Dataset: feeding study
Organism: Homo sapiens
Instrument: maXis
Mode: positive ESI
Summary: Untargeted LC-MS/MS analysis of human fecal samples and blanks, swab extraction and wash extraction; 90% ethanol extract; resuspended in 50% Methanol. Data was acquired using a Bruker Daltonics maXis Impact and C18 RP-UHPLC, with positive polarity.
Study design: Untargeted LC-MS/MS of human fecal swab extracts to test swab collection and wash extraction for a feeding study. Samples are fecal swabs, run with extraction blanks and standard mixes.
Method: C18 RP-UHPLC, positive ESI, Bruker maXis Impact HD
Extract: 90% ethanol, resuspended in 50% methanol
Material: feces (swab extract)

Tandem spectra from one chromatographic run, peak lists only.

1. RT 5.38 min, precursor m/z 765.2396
1) 133.0903=100
2) 89.0630=56
3) 177.1180=44
4) 124.0847=38
5) 102.0712=32
6) 146.0987=22
7) 155.1042=15
8) 87.0476=13
9) 80.0578=11
10) 73.0314=10
11) 221.1456=8
12) 131.0742=8
13) 168.1124=6
14) 117.0948=6
15) 134.0940=6
16) 175.1022=6
17) 199.1316=5
18) 113.0638=4
19) 178.1209=4

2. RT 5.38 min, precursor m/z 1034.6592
1) 133.0904=100
2) 177.1180=53
3) 89.0631=46
4) 124.0849=24
5) 146.0985=19
6) 102.0711=16
7) 221.1457=14
8) 87.0475=13
9) 155.1043=13
10) 175.1021=11
11) 131.0746=10
12) 168.1125=9
13) 117.0951=8
14) 199.1317=8
15) 134.0940=7
16) 113.0637=5
17) 265.1730=5
18) 80.0577=5
19) 178.1213=5
20) 190.1262=5
21) 219.1301=5
22) 159.1066=4
23) 161.1225=4

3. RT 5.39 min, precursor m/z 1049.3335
1) 133.0904=100
2) 177.1180=56
3) 89.0630=45
4) 124.0851=23
5) 146.0987=18
6) 221.1456=17
7) 102.0712=16
8) 87.0475=14
9) 155.1040=12
10) 131.0745=11
11) 175.1020=10
12) 168.1125=10
13) 117.0951=8
14) 199.1319=7
15) 134.0941=7
16) 265.1729=6
17) 113.0636=5
18) 159.1068=5
19) 219.1298=5
20) 178.1212=5
21) 190.1259=4
22) 80.0577=4

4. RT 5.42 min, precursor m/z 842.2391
1) 133.0828=100
2) 89.0580=55
3) 177.1077=49
4) 124.0777=36
5) 102.0654=28
6) 146.0902=23
7) 155.0953=15
8) 87.0424=15
9) 221.1328=11
10) 80.0530=9
11) 73.0272=9
12) 117.0882=8
13) 131.0669=8
14) 168.1027=8
15) 175.0920=7
16) 134.0860=6
17) 199.1203=5
18) 113.0572=5
19) 178.1111=4

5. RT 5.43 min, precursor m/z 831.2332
1) 133.0827=100
2) 89.0579=54
3) 177.1078=47
4) 124.0777=37
5) 102.0653=31
6) 146.0900=24
7) 87.0423=16
8) 155.0953=16
9) 221.1329=11
10) 80.0532=10
11) 168.1029=9
12) 73.0274=8
13) 131.0670=8
14) 117.0882=7
15) 134.0859=7
16) 175.0924=7
17) 199.1201=5
18) 113.0574=5
19) 178.1114=4

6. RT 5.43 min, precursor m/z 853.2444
1) 133.0827=100
2) 89.0579=52
3) 177.1078=48
4) 124.0777=35
5) 102.0653=26
6) 146.0902=22
7) 155.0953=15
8) 87.0424=15
9) 221.1328=11
10) 131.0671=9
11) 80.0530=9
12) 73.0274=9
13) 168.1028=8
14) 117.0882=8
15) 175.0919=8
16) 134.0862=7
17) 199.1203=6
18) 113.0572=5
19) 178.1113=5
20) 159.0976=4

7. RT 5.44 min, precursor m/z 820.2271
1) 133.0826=100
2) 89.0579=49
3) 177.1079=43
4) 124.0776=36
5) 102.0653=30
6) 146.0901=20
7) 155.0951=14
8) 87.0424=14
9) 80.0531=10
10) 221.1329=9
11) 73.0272=8
12) 117.0879=7
13) 131.0666=7
14) 175.0909=6
15) 168.1030=6
16) 134.0859=6
17) 199.1200=5
18) 113.0570=5

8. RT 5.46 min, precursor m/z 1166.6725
1) 133.0825=100
2) 177.1077=54
3) 89.0577=47
4) 124.0774=16
5) 221.1326=15
6) 146.0902=15
7) 87.0422=14
8) 175.0919=12
9) 102.0652=11
10) 131.0667=11
11) 117.0880=10
12) 155.0953=9
13) 168.1025=8
14) 265.1579=7
15) 134.0858=7
16) 113.0570=6
17) 199.1197=6
18) 159.0977=5
19) 219.1170=5
20) 178.1102=4
21) 190.1148=4
22) 309.1823=4
23) 161.1129=4

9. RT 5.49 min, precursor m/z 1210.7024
1) 133.0830=100
2) 177.1082=56
3) 89.0581=45
4) 221.1334=17
5) 87.0427=14
6) 124.0778=14
7) 146.0905=14
8) 175.0923=12
9) 131.0675=11
10) 117.0882=11
11) 102.0654=10
12) 168.1031=9
13) 155.0956=8
14) 265.1587=7
15) 199.1204=6
16) 134.0866=6
17) 113.0574=6
18) 159.0979=5
19) 219.1174=5
20) 309.1834=5
21) 161.1135=5
22) 190.1158=4
23) 178.1115=4

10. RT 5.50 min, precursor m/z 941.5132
1) 133.0780=100
2) 177.1014=53
3) 89.0548=51
4) 124.0733=31
5) 146.0850=21
6) 102.0617=21
7) 87.0393=15
8) 155.0898=13
9) 221.1251=13
10) 168.0969=10
11) 117.0840=10
12) 131.0624=9
13) 175.0857=9
14) 80.0502=7
15) 73.0247=6
16) 134.0812=6
17) 113.0532=6
18) 199.1131=6
19) 265.1484=5
20) 178.1049=4
21) 159.0918=4

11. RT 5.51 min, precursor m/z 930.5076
1) 133.0781=100
2) 177.1016=51
3) 89.0548=50
4) 124.0733=31
5) 102.0619=24
6) 146.0850=22
7) 155.0894=15
8) 87.0395=14
9) 221.1253=13
10) 117.0841=10
11) 131.0626=9
12) 168.0970=9
13) 175.0858=9
14) 80.0502=7
15) 134.0816=7
16) 199.1130=6
17) 73.0245=6
18) 113.0531=5
19) 265.1485=4
20) 159.0923=4
21) 178.1052=4

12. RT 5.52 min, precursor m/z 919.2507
1) 133.0777=100
2) 177.1014=52
3) 89.0547=47
4) 124.0733=32
5) 102.0616=22
6) 146.0848=22
7) 155.0896=15
8) 87.0395=14
9) 221.1251=13
10) 168.0966=10
11) 131.0619=9
12) 117.0838=8
13) 80.0502=7
14) 175.0853=6
15) 199.1131=6
16) 113.0531=6
17) 73.0244=6
18) 134.0814=5
19) 159.0920=5
20) 265.1479=5
21) 144.0681=4
22) 190.1091=4

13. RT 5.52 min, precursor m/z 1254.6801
1) 133.0780=100
2) 177.1015=54
3) 89.0548=44
4) 221.1252=18
5) 87.0392=14
6) 146.0850=13
7) 124.0733=13
8) 175.0860=12
9) 131.0625=11
10) 117.0840=9
11) 102.0618=9
12) 155.0898=8
13) 168.0968=8
14) 265.1476=7
15) 113.0531=6
16) 134.0814=6
17) 219.1095=6
18) 309.1723=6
19) 199.1131=5
20) 161.1070=5
21) 178.1045=5
22) 159.0920=5
23) 353.1952=4
24) 166.0798=4
25) 157.0761=4

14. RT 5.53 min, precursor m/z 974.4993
1) 133.0738=100
2) 177.0960=55
3) 89.0520=52
4) 124.0695=28
5) 146.0805=22
6) 102.0584=20
7) 221.1181=16
8) 87.0365=15
9) 155.0851=12
10) 168.0915=11
11) 131.0582=10
12) 117.0803=10
13) 175.0801=9
14) 134.0770=6
15) 199.1070=6
16) 166.0752=6
17) 80.0477=6
18) 144.0639=6
19) 113.0496=6
20) 159.0870=5
21) 265.1409=5
22) 73.0225=5
23) 190.1028=5
24) 178.0992=4
25) 219.1017=4

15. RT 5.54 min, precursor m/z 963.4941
1) 133.0738=100
2) 177.0958=52
3) 89.0520=46
4) 124.0695=28
5) 146.0804=22
6) 102.0583=21
7) 221.1179=14
8) 87.0365=12
9) 155.0848=12
10) 131.0583=10
11) 168.0915=10
12) 175.0802=9
13) 117.0801=8
14) 80.0476=7
15) 144.0634=6
16) 199.1070=6
17) 166.0747=6
18) 113.0496=6
19) 134.0773=5
20) 159.0870=5
21) 190.1022=5
22) 73.0223=5
23) 265.1407=5
24) 178.0995=4

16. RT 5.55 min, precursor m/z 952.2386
1) 133.0738=100
2) 177.0959=50
3) 89.0518=43
4) 124.0692=28
5) 146.0802=21
6) 102.0583=20
7) 87.0365=15
8) 221.1178=14
9) 155.0847=12
10) 168.0909=11
11) 131.0585=9
12) 175.0802=8
13) 117.0802=8
14) 166.0748=7
15) 80.0478=7
16) 134.0768=7
17) 144.0634=6
18) 188.0856=6
19) 199.1068=5
20) 265.1389=5
21) 73.0220=5
22) 113.0496=5
23) 178.0993=5

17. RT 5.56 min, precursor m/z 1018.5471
1) 133.0771=100
2) 177.1004=55
3) 89.0542=54
4) 124.0727=26
5) 146.0842=18
6) 102.0610=17
7) 221.1234=15
8) 87.0388=15
9) 117.0833=11
10) 155.0892=10
11) 166.0790=10
12) 175.0846=10
13) 131.0616=9
14) 168.0956=9
15) 144.0672=9
16) 134.0808=7
17) 113.0525=6
18) 159.0906=6
19) 188.0903=6
20) 265.1471=6
21) 199.1124=5
22) 73.0244=5
23) 80.0498=5
24) 190.1078=5
25) 178.1029=4
26) 219.1077=4

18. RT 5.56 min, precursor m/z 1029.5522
1) 133.0772=100
2) 177.1005=52
3) 89.0543=47
4) 124.0725=24
5) 146.0841=19
6) 221.1239=17
7) 87.0388=15
8) 102.0611=14
9) 155.0887=12
10) 144.0675=10
11) 166.0789=10
12) 131.0617=10
13) 117.0832=10
14) 175.0844=9
15) 168.0958=8
16) 188.0915=7
17) 134.0802=7
18) 113.0523=6
19) 199.1119=6
20) 265.1470=6
21) 190.1075=5
22) 178.1030=5
23) 210.1028=5
24) 159.0913=5
25) 219.1082=5
26) 80.0496=5
27) 73.0243=4

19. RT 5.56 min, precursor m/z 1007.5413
1) 133.0773=100
2) 177.1004=51
3) 89.0543=48
4) 124.0724=23
5) 146.0839=19
6) 102.0610=17
7) 221.1232=15
8) 87.0385=13
9) 155.0892=12
10) 144.0676=11
11) 166.0795=10
12) 168.0955=10
13) 117.0832=9
14) 175.0847=9
15) 131.0618=9
16) 188.0906=8
17) 113.0523=6
18) 190.1079=6
19) 265.1473=6
20) 134.0801=5
21) 199.1118=5
22) 178.1044=5
23) 159.0909=5
24) 73.0240=5
25) 80.0495=4
26) 219.1074=4

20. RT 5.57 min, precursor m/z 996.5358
1) 133.0771=100
2) 177.1004=60
3) 89.0541=50
4) 124.0725=22
5) 146.0837=21
6) 221.1233=16
7) 102.0609=15
8) 166.0800=14
9) 87.0387=12
10) 144.0676=12
11) 155.0891=11
12) 131.0612=10
13) 117.0833=9
14) 175.0849=9
15) 168.0953=9
16) 199.1110=7
17) 188.0906=7
18) 134.0804=7
19) 113.0525=6
20) 80.0495=6
21) 210.1028=6
22) 219.1074=6
23) 265.1472=5
24) 232.1143=5
25) 190.1068=5
26) 178.1030=5
27) 159.0907=4
28) 73.0242=4

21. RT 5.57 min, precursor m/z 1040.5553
1) 133.0771=100
2) 177.1005=55
3) 89.0542=49
4) 124.0726=21
5) 221.1232=18
6) 146.0843=16
7) 102.0610=15
8) 144.0674=14
9) 166.0790=14
10) 87.0387=13
11) 168.0957=11
12) 175.0838=11
13) 155.0891=10
14) 131.0615=9
15) 117.0830=9
16) 188.0901=9
17) 113.0521=7
18) 134.0802=7
19) 210.1023=7
20) 265.1466=6
21) 199.1125=6
22) 159.0908=6
23) 190.1073=5
24) 232.1145=5
25) 73.0243=5
26) 178.1037=5
27) 219.1085=4

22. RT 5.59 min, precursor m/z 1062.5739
1) 133.0783=100
2) 177.1016=54
3) 89.0550=45
4) 221.1255=18
5) 124.0733=17
6) 166.0797=17
7) 144.0682=17
8) 146.0854=14
9) 87.0394=13
10) 188.0922=12
11) 102.0622=12
12) 117.0842=11
13) 131.0626=10
14) 175.0859=10
15) 168.0964=9
16) 155.0895=8
17) 134.0813=7
18) 210.1031=7
19) 113.0528=7
20) 232.1160=6
21) 265.1489=6
22) 178.1048=6
23) 254.1277=5
24) 199.1140=5
25) 159.0919=5
26) 157.0764=5
27) 219.1092=5

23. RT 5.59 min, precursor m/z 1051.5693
1) 133.0780=100
2) 177.1018=57
3) 89.0548=51
4) 166.0800=19
5) 144.0688=18
6) 124.0735=18
7) 221.1244=16
8) 146.0850=15
9) 102.0619=13
10) 188.0918=12
11) 87.0390=12
12) 168.0963=10
13) 117.0841=10
14) 210.1037=9
15) 131.0627=9
16) 155.0898=8
17) 175.0857=8
18) 134.0807=7
19) 113.0528=7
20) 199.1138=6
21) 265.1476=6
22) 178.1051=6
23) 232.1161=5
24) 219.1082=5
25) 254.1273=5
26) 190.1087=5
27) 159.0919=5
28) 80.0501=4

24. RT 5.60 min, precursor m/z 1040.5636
1) 133.0782=100
2) 177.1017=48
3) 89.0549=44
4) 166.0806=20
5) 221.1252=17
6) 144.0681=16
7) 124.0735=15
8) 102.0618=14
9) 87.0392=14
10) 188.0913=14
11) 146.0851=11
12) 210.1036=9
13) 117.0839=9
14) 175.0852=9
15) 131.0626=9
16) 168.0968=8
17) 232.1143=8
18) 155.0903=7
19) 265.1477=7
20) 113.0532=7
21) 199.1129=6
22) 134.0815=6
23) 159.0915=5
24) 254.1271=5
25) 309.1728=4
26) 219.1067=4
27) 115.0685=4
28) 201.1006=4

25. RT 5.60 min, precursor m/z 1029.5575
1) 133.0781=100
2) 177.1014=62
3) 89.0549=53
4) 166.0797=28
5) 144.0682=23
6) 221.1258=19
7) 188.0916=18
8) 124.0730=18
9) 146.0845=15
10) 117.0846=13
11) 210.1039=13
12) 87.0394=12
13) 102.0613=10
14) 168.0968=10
15) 175.0859=9
16) 131.0626=9
17) 254.1276=8
18) 265.1472=8
19) 134.0815=7
20) 190.1099=7
21) 159.0927=7
22) 113.0533=7
23) 155.0905=7
24) 178.1054=6
25) 232.1137=6
26) 157.0763=6
27) 115.0690=5
28) 276.1389=5

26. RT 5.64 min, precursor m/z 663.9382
1) 133.0795=100
2) 89.0558=71
3) 177.1033=49
4) 124.0745=42
5) 102.0626=36
6) 146.0865=21
7) 73.0255=19
8) 87.0401=17
9) 144.0700=17
10) 166.0813=14
11) 80.0512=13
12) 221.1272=12
13) 155.0915=9
14) 168.0989=8
15) 188.0932=7
16) 131.0630=7
17) 134.0825=7
18) 117.0849=6
19) 210.1064=6
20) 178.1067=6
21) 190.1102=5
22) 113.0543=5
23) 232.1177=5
24) 175.0873=5

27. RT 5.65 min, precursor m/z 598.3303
1) 133.0794=100
2) 89.0557=80
3) 177.1034=44
4) 102.0627=44
5) 124.0746=42
6) 73.0257=26
7) 87.0402=20
8) 146.0867=19
9) 80.0509=18
10) 144.0699=13
11) 221.1273=12
12) 155.0916=9
13) 166.0817=8
14) 131.0633=7
15) 134.0824=7
16) 168.0987=6
17) 117.0854=6
18) 188.0943=5
19) 481.2380=5
20) 525.2609=5
21) 175.0859=5
22) 437.2141=5
23) 113.0543=4
24) 569.2864=4

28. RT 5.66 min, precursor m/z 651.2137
1) 133.0793=100
2) 89.0558=69
3) 177.1031=53
4) 124.0746=41
5) 102.0626=31
6) 146.0865=22
7) 144.0698=20
8) 87.0403=19
9) 73.0257=17
10) 166.0813=15
11) 221.1275=14
12) 80.0509=14
13) 188.0934=11
14) 168.0987=8
15) 155.0907=8
16) 210.1059=8
17) 134.0826=6
18) 131.0638=6
19) 175.0854=6
20) 437.2128=5
21) 232.1181=5
22) 117.0852=5
23) 613.3108=5
24) 525.2604=5
25) 190.1106=5
26) 90.0591=5
27) 481.2379=4
28) 254.1291=4

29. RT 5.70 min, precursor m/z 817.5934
1) 355.2682=100
2) 373.2789=48
3) 356.2715=26
4) 133.0876=14
5) 374.2823=13
6) 89.0617=8
7) 177.1147=7
8) 357.2752=5
9) 124.0829=4

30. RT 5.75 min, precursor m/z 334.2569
1) 334.2572=100
2) 80.0460=13
3) 81.0493=1
4) 123.0757=1
5) 149.0516=1
6) 93.0655=1
7) 157.0093=1
8) 175.0200=1
9) 111.0751=1
10) 97.0958=1
11) 97.0585=1
12) 319.1729=1
13) 277.1248=1

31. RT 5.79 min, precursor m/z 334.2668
1) 334.2664=100
2) 80.0480=12
3) 149.0557=7
4) 95.0838=6
5) 279.2246=5
6) 169.0790=4
7) 123.0790=4
8) 135.1169=4
9) 105.0691=4
10) 278.1732=4
11) 111.0779=4
12) 277.1364=4
13) 153.1216=3
14) 277.1682=3
15) 206.0398=3
16) 137.0942=3
17) 157.0147=3
18) 151.1097=3
19) 279.1111=3
20) 231.0835=3
21) 67.0538=3
22) 275.1196=3
23) 97.0621=3
24) 107.0446=3
25) 153.0489=3
26) 189.0404=3
27) 189.0824=3
28) 139.0042=3

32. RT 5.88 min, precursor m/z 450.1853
1) 266.0430=100
2) 362.1346=100
3) 290.1150=81
4) 408.1375=53
5) 280.0581=52
6) 292.0568=41
7) 363.1378=40
8) 336.1195=34
9) 240.0267=27
10) 291.1183=24
11) 267.0455=21
12) 325.2480=19
13) 316.1279=16
14) 409.1443=16
15) 344.1255=15
16) 361.1292=14
17) 414.2876=13
18) 293.0593=12
19) 372.1189=12
20) 281.0623=10
21) 390.1308=10
22) 196.0410=9
23) 292.0949=8
24) 199.1430=8
25) 337.1204=8
26) 307.2349=8
27) 318.1094=8
28) 97.0628=8

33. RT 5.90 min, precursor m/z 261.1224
1) 261.1259=100
2) 123.0764=13
3) 169.0848=9
4) 111.0423=7
5) 115.0775=7
6) 137.0935=5
7) 119.0849=5
8) 159.0623=5
9) 185.0434=5
10) 217.0713=5

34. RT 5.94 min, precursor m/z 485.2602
1) 162.1099=100
2) 426.1879=12
3) 163.1131=11
4) 324.1576=6
5) 103.0376=4

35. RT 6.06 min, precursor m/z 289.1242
1) 289.1230=100
2) 123.0800=19
3) 109.0630=16
4) 287.1124=13
5) 121.1005=13
6) 155.1030=8
7) 243.1187=8
8) 171.1004=8
9) 109.0978=8
10) 95.0849=8
11) 151.0356=7
12) 163.0334=7
13) 177.0170=7
14) 124.1219=7
15) 150.0961=7
16) 139.1140=6
17) 177.1238=6
18) 111.0454=6
19) 119.0858=6
20) 148.0609=6
21) 133.1003=5

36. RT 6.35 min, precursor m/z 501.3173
1) 501.3189=100
2) 197.0774=20
3) 123.0413=16
4) 237.1081=16
5) 181.0816=14
6) 123.0796=14
7) 455.3099=14
8) 255.1172=13
9) 437.3035=13
10) 175.1456=12
11) 251.1249=11
12) 179.1020=11
13) 265.1410=10
14) 137.0564=10
15) 193.0841=10
16) 223.0925=10
17) 295.1481=9
18) 97.0643=9
19) 113.0585=9
20) 121.0631=9
21) 183.0622=9
22) 229.1220=8
23) 119.0862=8
24) 139.0054=8
25) 247.1312=8
26) 161.1349=8
27) 139.0742=7
28) 169.0857=7

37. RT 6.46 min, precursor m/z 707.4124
1) 149.0590=100
2) 337.1043=15
3) 150.0625=14
4) 409.0545=11
5) 391.2469=6
6) 133.0853=5
7) 105.0330=4
8) 407.0526=4
9) 397.1802=4

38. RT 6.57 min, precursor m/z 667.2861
1) 337.1034=100
2) 338.1075=23
3) 351.1744=13
4) 133.0852=8
5) 351.2143=7
6) 353.1525=6
7) 353.1942=6
8) 89.0603=6
9) 123.0404=4
10) 223.0928=4
11) 353.0812=4
12) 354.1596=4
13) 357.1503=4

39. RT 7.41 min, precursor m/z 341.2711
1) 341.2718=100
2) 105.0357=33
3) 163.0778=26
4) 209.0815=5
5) 123.0843=4
6) 109.1031=3
7) 139.0768=3
8) 164.0812=3
9) 181.0867=3
10) 255.1248=2
11) 137.0965=2
12) 99.0451=2
13) 121.1054=2
14) 97.0667=2
15) 339.1808=2
16) 123.0446=2
17) 125.0614=2
18) 191.0709=2
19) 135.0821=2
20) 151.0774=1
21) 139.0084=1

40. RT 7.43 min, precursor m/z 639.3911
1) 639.3884=100
2) 133.0873=9
3) 89.0620=8
4) 197.0790=7
5) 209.0809=6
6) 177.1120=6
7) 636.3795=6
8) 365.1388=5
9) 166.0931=5
10) 121.0667=4
11) 636.8852=4
12) 341.1606=4
13) 193.0848=4
14) 137.0595=4
15) 181.0844=4
16) 124.0830=4
17) 123.0420=4
18) 341.2729=4
19) 451.2347=3
20) 367.1740=3
21) 281.1397=3
22) 291.2363=3
23) 249.1147=3
24) 139.0067=3
25) 235.1351=3
26) 295.1577=3
27) 253.1072=3
28) 311.1512=3

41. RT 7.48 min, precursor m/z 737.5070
1) 737.5062=100
2) 137.0588=4
3) 123.0414=4
4) 179.0704=4
5) 209.0780=4
6) 193.0865=4
7) 237.1092=4
8) 197.0814=3
9) 223.0960=3
10) 735.4338=3
11) 181.0841=3
12) 207.1003=3
13) 113.0603=2
14) 195.1017=2
15) 283.1154=2
16) 139.0764=2
17) 177.0903=2
18) 123.0815=2
19) 397.1881=2
20) 735.3780=2
21) 169.0881=2
22) 97.0657=2
23) 385.1848=2
24) 341.2679=2
25) 211.0960=2
26) 367.1654=2
27) 137.0994=2
28) 443.2305=2

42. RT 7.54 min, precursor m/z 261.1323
1) 261.1324=100
2) 259.1170=15
3) 79.0553=13
4) 123.0825=11
5) 137.0979=11
6) 135.1199=7
7) 139.0099=7
8) 151.0759=7
9) 167.0698=6
10) 153.0251=6
11) 97.0648=6
12) 157.0219=6
13) 109.0681=6
14) 81.0688=6
15) 111.0465=6
16) 111.0804=5
17) 135.0846=5

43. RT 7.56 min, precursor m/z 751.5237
1) 751.5234=100
2) 749.4494=3
3) 749.9575=3
4) 137.0590=3
5) 123.0427=2
6) 749.5064=2
7) 197.0797=2
8) 181.0846=2
9) 209.0795=2
10) 223.0950=1
11) 271.1218=1
12) 237.1093=1
13) 133.0856=1
14) 144.0781=1
15) 123.0815=1
16) 749.3655=1
17) 351.1827=1
18) 293.1770=1
19) 397.1855=1
20) 329.1578=1
21) 295.1524=1
22) 211.0995=1
23) 297.1340=1
24) 179.0688=1
25) 325.1613=1
26) 124.0843=1
27) 167.0722=1
28) 337.1731=1

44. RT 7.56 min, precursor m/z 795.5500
1) 795.5504=100
2) 197.0795=3
3) 137.0580=2
4) 133.0877=2
5) 123.0435=2
6) 793.4811=2
7) 255.1224=2
8) 195.1033=1
9) 181.0826=1
10) 237.1116=1
11) 211.0930=1
12) 311.1479=1
13) 139.1135=1
14) 207.0994=1
15) 97.0644=1
16) 123.0825=1
17) 209.0801=1
18) 383.1722=1
19) 403.1944=1
20) 193.0867=1
21) 179.0669=1
22) 177.1153=1
23) 253.1053=1
24) 381.1918=1
25) 323.1480=1
26) 137.0994=1
27) 267.1223=1
28) 166.0901=1

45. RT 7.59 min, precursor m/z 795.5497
1) 795.5502=100
2) 133.0876=1
3) 89.0604=1
4) 197.0793=1
5) 195.1023=1
6) 137.0597=1
7) 181.0854=1
8) 477.2305=1
9) 237.1131=1
10) 267.1233=1
11) 793.5341=1
12) 792.6088=1
13) 123.0807=1
14) 211.0932=1
15) 253.1089=1

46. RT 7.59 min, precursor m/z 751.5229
1) 751.5233=100
2) 749.5117=1
3) 749.4545=1
4) 133.0869=1
5) 209.0803=1
6) 89.0609=1
7) 329.1602=1
8) 123.0821=1
9) 123.0419=1
10) 253.1039=1
11) 137.0583=1

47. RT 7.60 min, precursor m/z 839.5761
1) 839.5757=100
2) 133.0876=1
3) 837.4510=1
4) 123.0421=1
5) 137.0594=1
6) 836.6240=1
7) 255.1251=1
8) 237.1104=1
9) 195.1026=1
10) 367.1802=1
11) 134.0905=1
12) 165.0557=1
13) 193.0865=1
14) 179.1101=1
15) 381.1914=1
16) 251.0929=1
17) 197.0761=1
18) 123.0810=1
19) 253.1022=1
20) 171.0336=1
21) 181.0845=1

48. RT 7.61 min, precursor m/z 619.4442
1) 619.4443=100
2) 540.0110=5
3) 477.9935=2
4) 558.0199=2
5) 617.4268=1
6) 393.9744=1
7) 475.9951=1
8) 455.9903=1
9) 413.9819=1
10) 123.0803=1
11) 415.9782=1
12) 617.3718=1
13) 197.0809=1
14) 209.0805=1

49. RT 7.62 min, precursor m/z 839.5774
1) 839.5764=100
2) 137.0586=1
3) 133.0880=1
4) 836.6305=1
5) 123.0436=1
6) 209.0794=1
7) 255.1225=1
8) 195.1038=1
9) 295.1547=1
10) 89.0611=1
11) 837.4493=1
12) 177.1129=1

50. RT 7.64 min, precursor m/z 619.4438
1) 619.4440=100
2) 540.0104=3
3) 477.9939=1
4) 558.0206=1
5) 455.9918=1
6) 393.9729=1

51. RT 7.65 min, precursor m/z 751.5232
1) 751.5232=100
2) 133.0876=1
